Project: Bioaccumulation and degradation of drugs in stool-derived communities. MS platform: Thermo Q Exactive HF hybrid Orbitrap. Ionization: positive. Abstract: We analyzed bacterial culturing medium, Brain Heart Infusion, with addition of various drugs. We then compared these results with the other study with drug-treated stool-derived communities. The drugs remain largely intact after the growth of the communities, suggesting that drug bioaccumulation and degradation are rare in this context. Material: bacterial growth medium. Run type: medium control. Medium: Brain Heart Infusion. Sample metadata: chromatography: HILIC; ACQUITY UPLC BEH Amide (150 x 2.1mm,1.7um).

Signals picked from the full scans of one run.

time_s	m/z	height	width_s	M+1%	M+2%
129	173.1397	1.3e6	2	-	-
129	116.0821	8.8e5	2	-	-
129	93.0578	7.5e5	2	-	-
129	137.5218	7.2e5	2	-	-
129	136.6223	7.1e5	2	-	-
129	404.1557	3.3e5	2	-	-
129	162.1125	2.8e5	3	-	-
129	215.1025	2.4e5	2	-	-
129	161.1305	2.3e5	2	-	-
129	192.1019	2.0e5	4	-	-
129	253.1798	1.8e5	19	-	-
129	385.1129	9.0e5	2	-	-
129	180.0516	5.9e5	2	-	-
129	344.1344	4.2e5	2	-	-
129	402.1397	2.7e5	2	-	-
129	328.0116	2.5e5	21	-	-
129	251.0468	1.8e5	22	-	-
130	246.1085	6.0e5	2	-	-
130	164.0342	5.3e5	2	-	-
130	324.9979	3.2e5	4	-	-
130	290.0693	2.5e5	2	-	-
130	208.0968	2.0e6	2	-	-
130	102.0916	1.8e6	3	10	-
130	194.1038	7.7e5	2	-	-
130	202.1438	6.9e5	2	-	-
130	181.0972	5.1e5	4	-	-
130	450.2334	3.3e5	2	-	-
130	117.1024	2.5e5	4	-	-
130	472.2177	2.0e5	2	-	-
131	120.1021	2.1e6	2	-	-
131	169.0972	1.3e6	2	-	-
131	184.1081	1.2e6	2	-	-
131	452.2492	1.1e6	2	21	-
131	282.1812	8.6e5	2	-	-
131	200.1758	8.0e5	2	-	-
131	126.0663	7.6e5	2	-	-
131	257.1860	6.6e5	2	-	-
131	242.1135	5.4e5	3	-	-
131	329.1707	4.0e5	2	-	-
131	171.1128	3.9e5	2	-	-
